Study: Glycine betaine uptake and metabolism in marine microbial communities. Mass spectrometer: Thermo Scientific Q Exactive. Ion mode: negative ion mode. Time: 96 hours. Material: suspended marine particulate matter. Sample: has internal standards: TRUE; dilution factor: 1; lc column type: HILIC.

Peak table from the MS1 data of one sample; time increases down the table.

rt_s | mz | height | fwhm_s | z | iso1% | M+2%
167 | 118.9258 | 1.8e5 | 28 | - | - | -
167 | 128.0343 | 9.7e4 | 6 | - | - | -
168 | 61.0089 | 1.8e5 | 20 | - | - | -
169 | 61.0031 | 3.2e5 | 12 | - | - | -
169 | 244.9854 | 1.3e5 | 12 | - | - | -
169 | 158.9337 | 1.3e5 | 17 | - | - | -
169 | 280.9833 | 1.5e5 | 27 | - | - | -
171 | 61.0167 | 3.2e5 | 28 | - | - | -
171 | 224.9061 | 1.6e5 | 27 | - | - | -
172 | 264.8990 | 8.1e4 | 5 | - | - | -
174 | 213.5133 | 1.2e5 | 10 | - | - | -
174 | 87.0188 | 9.0e4 | 9 | - | - | -
175 | 294.9036 | 1.3e5 | 14 | - | - | -
176 | 88.0028 | 1.4e5 | 13 | - | - | -
176 | 123.9010 | 1.4e5 | 14 | - | - | -
176 | 263.1350 | 9.8e4 | 6 | - | - | -
177 | 61.0044 | 2.0e5 | 5 | - | - | -
177 | 72.0079 | 1.8e5 | 42 | - | - | -
177 | 74.0235 | 1.7e5 | 20 | - | - | -
179 | 82.0286 | 5.2e5 | 13 | - | - | -
179 | 339.9044 | 4.6e5 | 36 | - | - | -
179 | 114.0185 | 2.6e5 | 25 | - | - | -
179 | 159.1018 | 1.3e5 | 9 | - | - | -
179 | 135.0667 | 9.8e4 | 10 | - | - | -
179 | 61.0271 | 3.4e5 | 45 | - | - | -
179 | 141.0004 | 1.5e5 | 6 | - | - | -
180 | 157.0511 | 4.3e5 | 11 | - | - | -
180 | 144.0558 | 1.7e5 | 14 | - | - | -
180 | 137.0347 | 1.3e5 | 9 | - | - | -
180 | 133.0398 | 1.1e5 | 5 | - | - | -
181 | 102.0549 | 1.1e5 | 16 | - | - | -
182 | 96.9687 | 1.4e5 | 10 | - | - | -
182 | 239.1061 | 1.2e5 | 14 | - | - | -
183 | 121.0509 | 6.0e5 | 7 | - | - | -
183 | 120.0556 | 5.8e5 | 10 | - | - | -
183 | 163.0617 | 5.6e5 | 7 | - | - | -
183 | 118.0400 | 5.2e5 | 7 | - | - | -
183 | 186.0781 | 5.2e5 | 4 | - | - | -
183 | 159.0668 | 4.9e5 | 6 | - | - | -
183 | 171.0668 | 4.8e5 | 10 | - | - | -
183 | 131.0353 | 4.8e5 | 13 | - | - | -
183 | 134.0350 | 4.5e5 | 11 | - | - | -
183 | 148.0507 | 4.5e5 | 9 | - | - | -
183 | 130.0400 | 4.4e5 | 8 | - | - | -
183 | 133.0510 | 4.3e5 | 10 | - | - | -
183 | 147.0668 | 4.1e5 | 11 | - | - | -
183 | 150.0664 | 3.6e5 | 13 | - | - | -
183 | 175.0619 | 3.6e5 | 6 | - | - | -
183 | 111.0553 | 3.5e5 | 16 | - | - | -
183 | 177.0774 | 3.0e5 | 7 | - | - | -
183 | 198.0781 | 2.6e5 | 6 | - | - | -
183 | 96.0556 | 2.5e5 | 10 | - | - | -
183 | 173.0824 | 2.4e5 | 7 | - | - | -
183 | 134.0715 | 2.4e5 | 13 | - | - | -
183 | 122.0349 | 2.3e5 | 21 | - | - | -
183 | 146.0715 | 2.3e5 | 13 | - | - | -
183 | 172.0622 | 2.1e5 | 5 | - | - | -
183 | 184.0621 | 2.1e5 | 6 | - | - | -
183 | 162.0665 | 2.1e5 | 8 | - | - | -
183 | 189.0774 | 2.0e5 | 9 | - | - | -
183 | 90.0086 | 1.9e5 | 6 | - | - | -
183 | 121.0398 | 1.4e5 | 5 | - | - | -
184 | 60.8696 | 7.1e5 | 6 | - | - | -
184 | 92.0242 | 6.5e5 | 9 | - | - | -
184 | 68.0130 | 4.2e5 | 14 | - | - | -
184 | 81.0446 | 4.0e5 | 7 | - | - | -
184 | 110.0348 | 3.3e5 | 7 | - | - | -
184 | 99.0188 | 2.9e5 | 5 | - | - | -
184 | 124.0506 | 2.8e5 | 7 | - | - | -
184 | 95.0239 | 2.6e5 | 18 | - | - | -
184 | 108.0555 | 1.9e5 | 6 | - | - | -
184 | 185.0820 | 1.4e5 | 16 | - | - | -
184 | 94.0286 | 9.5e4 | 5 | - | - | -
186 | 60.9794 | 2.5e5 | 12 | - | - | -
186 | 105.9348 | 9.9e4 | 11 | - | - | -
188 | 133.9907 | 2.9e5 | 28 | - | - | -
188 | 60.9786 | 2.9e5 | 34 | - | - | -
188 | 118.9171 | 1.4e5 | 24 | - | - | -
188 | 151.0392 | 1.1e5 | 7 | - | - | -
188 | 90.9702 | 1.1e5 | 7 | - | - | -
188 | 72.9919 | 1.1e5 | 7 | - | - | -
189 | 60.9668 | 5.2e5 | 15 | - | - | -
190 | 61.0020 | 5.7e5 | 5 | - | - | -
191 | 164.0345 | 1.9e5 | 65 | - | - | -
191 | 227.9953 | 1.2e5 | 7 | - | - | -
191 | 128.0343 | 1.2e5 | 8 | - | - | -
191 | 143.9147 | 1.0e5 | 25 | - | - | -
191 | 229.0176 | 1.3e5 | 14 | - | - | -
191 | 89.0232 | 1.0e5 | 7 | - | - | -
192 | 180.9887 | 1.3e5 | 15 | - | - | -
192 | 159.1017 | 1.3e5 | 6 | - | - | -
192 | 115.0025 | 1.0e5 | 19 | - | - | -
192 | 239.1400 | 8.8e4 | 9 | - | - | -
193 | 82.0399 | 5.4e5 | 10 | - | - | -
193 | 61.0098 | 1.8e5 | 7 | - | - | -
194 | 60.8696 | 7.1e5 | 11 | - | - | -
194 | 65.9972 | 2.1e5 | 6 | - | - | -
194 | 228.0698 | 7.4e4 | 10 | - | - | -
196 | 196.9100 | 1.8e5 | 25 | - | - | -
197 | 112.9845 | 5.1e5 | 179 | - | - | -
197 | 88.0028 | 1.9e5 | 31 | - | - | -
197 | 244.9854 | 1.4e5 | 15 | - | - | -
197 | 158.9337 | 8.0e4 | 9 | - | - | -
198 | 132.0557 | 7.4e5 | 4 | - | - | -
199 | 61.9977 | 2.6e5 | 9 | - | - | -
199 | 311.1690 | 1.8e5 | 25 | - | - | -
199 | 138.9094 | 8.0e4 | 10 | - | - | -
200 | 76.9688 | 1.6e5 | 35 | - | - | -
200 | 87.0076 | 1.5e5 | 82 | - | - | -
200 | 72.9919 | 1.3e5 | 8 | - | - | -
201 | 123.9010 | 1.4e5 | 13 | - | - | -
204 | 133.0509 | 3.0e5 | 13 | - | - | -
204 | 60.9749 | 1.7e5 | 9 | - | - | -
204 | 177.0775 | 1.6e5 | 8 | - | - | -
204 | 61.0094 | 1.5e5 | 17 | - | - | -
205 | 102.0549 | 1.2e5 | 13 | - | - | -
206 | 60.9668 | 6.0e5 | 6 | - | - | -
206 | 61.0168 | 5.6e5 | 10 | - | - | -
206 | 186.0779 | 2.7e5 | 7 | - | - | -
206 | 175.0617 | 2.1e5 | 6 | - | - | -
206 | 138.0663 | 2.0e5 | 7 | - | - | -
206 | 96.0556 | 1.6e5 | 9 | - | - | -
207 | 132.0557 | 7.5e5 | 8 | - | - | -
207 | 91.0290 | 7.3e5 | 5 | - | - | -
207 | 82.0398 | 7.1e5 | 4 | - | - | -
207 | 145.0510 | 6.5e5 | 5 | - | - | -
207 | 82.0286 | 4.0e5 | 8 | - | - | -
207 | 92.0242 | 4.0e5 | 4 | - | - | -
207 | 125.0346 | 3.7e5 | 20 | - | - | -
207 | 136.0506 | 3.4e5 | 5 | - | - | -
207 | 134.0350 | 3.3e5 | 6 | - | - | -
207 | 148.0507 | 2.6e5 | 4 | - | - | -
207 | 131.0353 | 2.4e5 | 6 | - | - | -
207 | 110.0348 | 2.4e5 | 7 | - | - | -
207 | 107.0239 | 2.2e5 | 15 | - | - | -
207 | 227.9863 | 2.1e5 | 32 | - | - | -
207 | 72.0079 | 2.1e5 | 5 | - | - | -
207 | 334.8964 | 1.6e5 | 18 | - | - | -
207 | 100.0393 | 1.6e5 | 29 | - | - | -
209 | 154.0865 | 1.5e5 | 30 | - | - | -
210 | 60.8695 | 6.8e5 | 10 | - | - | -
210 | 280.9832 | 1.5e5 | 21 | - | - | -
210 | 159.1019 | 1.3e5 | 10 | - | - | -
213 | 72.9919 | 1.5e5 | 8 | - | - | -
213 | 101.0233 | 1.1e5 | 8 | - | - | -
215 | 158.0074 | 4.3e5 | 114 | - | - | -
215 | 129.0556 | 1.7e5 | 15 | - | - | -
215 | 227.2015 | 1.3e5 | 23 | - | - | -
217 | 180.9887 | 1.1e5 | 14 | - | - | -
218 | 227.9893 | 1.5e5 | 10 | - | - | -
218 | 325.1845 | 1.4e5 | 14 | - | - | -
218 | 344.9792 | 1.3e5 | 10 | - | - | -
218 | 102.0549 | 9.6e4 | 16 | - | - | -
219 | 60.9795 | 4.7e5 | 7 | - | - | -
219 | 157.0861 | 1.2e5 | 8 | - | - | -
220 | 118.9171 | 1.3e5 | 10 | - | - | -
221 | 129.0911 | 1.5e5 | 25 | - | - | -
221 | 60.8696 | 6.7e5 | 9 | - | - | -
223 | 92.0242 | 7.0e5 | 4 | - | - | -
223 | 150.0663 | 5.4e5 | 6 | - | - | -
223 | 163.0617 | 5.2e5 | 6 | - | - | -
223 | 159.0666 | 4.6e5 | 7 | - | - | -
223 | 123.0553 | 4.6e5 | 4 | - | - | -
223 | 134.0350 | 4.3e5 | 6 | - | - | -
223 | 124.0506 | 4.2e5 | 8 | - | - | -
223 | 133.0509 | 4.2e5 | 13 | - | - | -
223 | 111.0553 | 4.0e5 | 6 | - | - | -
223 | 157.0511 | 4.0e5 | 6 | - | - | -
223 | 110.0348 | 3.8e5 | 6 | - | - | -
223 | 148.0508 | 3.7e5 | 6 | - | - | -
223 | 99.0188 | 3.3e5 | 3 | - | - | -
223 | 95.0239 | 2.7e5 | 6 | - | - | -
223 | 177.0775 | 2.7e5 | 8 | - | - | -
223 | 138.0663 | 2.7e5 | 12 | - | - | -
223 | 63.9994 | 1.8e5 | 36 | - | - | -
223 | 97.0396 | 1.8e5 | 15 | - | - | -
223 | 72.0079 | 1.7e5 | 14 | - | - | -
224 | 280.9835 | 1.1e5 | 7 | - | - | -
225 | 60.8696 | 7.7e5 | 4 | - | - | -
226 | 82.9529 | 1.9e5 | 18 | - | - | -
229 | 228.9317 | 3.1e5 | 72 | - | - | -
229 | 143.0705 | 9.4e4 | 6 | - | - | -
230 | 61.0269 | 3.5e5 | 21 | - | - | -
230 | 137.9395 | 1.2e5 | 27 | - | - | -
230 | 157.0862 | 1.2e5 | 5 | - | - | -
231 | 81.0446 | 2.3e5 | 16 | - | - | -
231 | 61.9982 | 2.2e5 | 14 | - | - | -
232 | 311.1694 | 1.5e5 | 5 | - | - | -
232 | 123.9010 | 1.5e5 | 18 | - | - | -
234 | 194.9054 | 2.7e5 | 10 | - | - | -
234 | 227.9818 | 2.3e5 | 51 | - | - | -
234 | 129.0547 | 1.5e5 | 8 | - | - | -
234 | 87.0076 | 1.2e5 | 12 | - | - | -
236 | 107.0433 | 4.7e5 | 6 | - | - | -
236 | 171.0667 | 4.6e5 | 8 | - | - | -
236 | 163.0616 | 3.9e5 | 21 | - | - | -
236 | 137.0347 | 1.9e5 | 47 | - | - | -
236 | 213.0726 | 1.7e5 | 14 | - | - | -
236 | 96.0080 | 1.3e5 | 12 | - | - | -
237 | 61.0269 | 3.4e5 | 16 | - | - | -
